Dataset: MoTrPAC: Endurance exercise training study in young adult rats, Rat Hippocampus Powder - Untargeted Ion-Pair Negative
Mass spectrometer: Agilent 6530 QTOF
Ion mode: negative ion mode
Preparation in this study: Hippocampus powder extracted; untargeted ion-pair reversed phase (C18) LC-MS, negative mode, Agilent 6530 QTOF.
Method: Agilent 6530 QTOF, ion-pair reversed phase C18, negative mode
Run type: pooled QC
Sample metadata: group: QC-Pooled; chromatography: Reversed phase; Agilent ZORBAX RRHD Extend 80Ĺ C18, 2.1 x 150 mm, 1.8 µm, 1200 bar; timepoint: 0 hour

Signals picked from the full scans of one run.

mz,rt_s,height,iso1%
833.495,1014,1.4e3,-
494.330,1014,1.2e3,-
915.529,1014,1.1e3,75
862.627,1014,9.5e2,-
1060.503,1015,1.1e3,84
340.208,1015,1.1e3,-
484.277,1015,9.9e2,-
677.996,1015,9.9e2,-
1018.012,1016,3.3e3,103
816.578,1016,1.4e3,-
613.384,1016,1.2e3,-
812.507,1016,1.1e3,-
842.570,1016,1.0e3,-
903.466,1017,1.7e3,95
736.521,1017,1.7e3,-
878.555,1017,1.5e3,-
852.503,1017,1.5e3,-
837.561,1017,1.2e3,-
849.590,1017,1.0e3,-
1098.484,1017,9.7e2,-
934.519,1018,1.5e3,-
932.582,1018,1.2e3,-
610.408,1018,9.1e2,-
359.297,1019,2.3e3,-
538.199,1019,1.8e3,-
864.605,1019,1.5e3,-
513.229,1019,1.3e3,-
763.586,1019,1.1e3,-
425.277,1020,2.5e3,-
454.222,1020,1.6e3,-
817.577,1020,1.6e3,-
759.472,1020,1.5e3,-
639.400,1020,1.3e3,49
890.527,1020,1.2e3,-
496.310,1020,1.0e3,-
699.228,1020,9.7e2,-
495.302,1020,9.6e2,-
933.537,1020,9.2e2,-
529.274,1021,4.1e3,26
649.528,1021,3.4e3,-
756.499,1021,2.5e3,66
617.226,1021,2.2e3,-
510.254,1021,2.0e3,42
255.233,1021,1.7e3,-
431.227,1021,1.6e3,-
620.199,1021,1.5e3,-
653.503,1021,1.5e3,-
760.574,1021,1.4e3,-
977.773,1021,1.4e3,-
1042.845,1021,1.1e3,-
935.557,1021,1.1e3,-
832.549,1021,9.8e2,-
895.772,1022,3.6e3,66
613.560,1022,3.5e3,40
535.223,1022,2.7e3,32
507.280,1022,1.7e3,-
753.524,1022,1.7e3,54
465.176,1022,1.6e3,-
873.778,1022,1.5e3,56
1014.811,1022,1.3e3,74
429.254,1022,1.3e3,-
731.533,1022,1.1e3,-
1014.845,1022,1.1e3,-
838.544,1022,1.1e3,-
539.505,1022,9.4e2,-
614.252,1023,2.2e3,21
652.505,1023,2.1e3,-
734.508,1023,1.7e3,71
696.255,1023,1.3e3,-
1029.875,1024,3.4e3,78
428.252,1024,2.1e3,-
650.529,1024,1.8e3,63
611.276,1024,1.3e3,-
1070.101,1024,1.2e3,-
932.520,1024,1.1e3,-
1025.918,1024,9.6e2,-
937.479,1025,2.2e3,73
947.970,1025,2.1e3,111
835.525,1025,1.5e3,71
705.584,1025,1.5e3,-
426.278,1025,1.3e3,-
1016.607,1025,1.0e3,-
826.493,1025,1.0e3,-
725.618,1025,9.1e2,-
766.557,1026,1.3e3,-
810.496,1026,1.2e3,-
760.485,1026,9.3e2,-
873.574,1027,1.8e3,-
958.963,1027,1.7e3,105
615.536,1027,1.3e3,-
616.535,1027,1.0e3,-
883.524,1027,9.3e2,-
511.256,1027,9.3e2,-
593.553,1027,9.2e2,-
957.476,1028,1.7e3,87
918.542,1028,1.1e3,-
556.982,1028,9.7e2,-
794.555,1029,3.2e3,-
1086.039,1029,2.6e3,-
977.911,1029,1.9e3,63
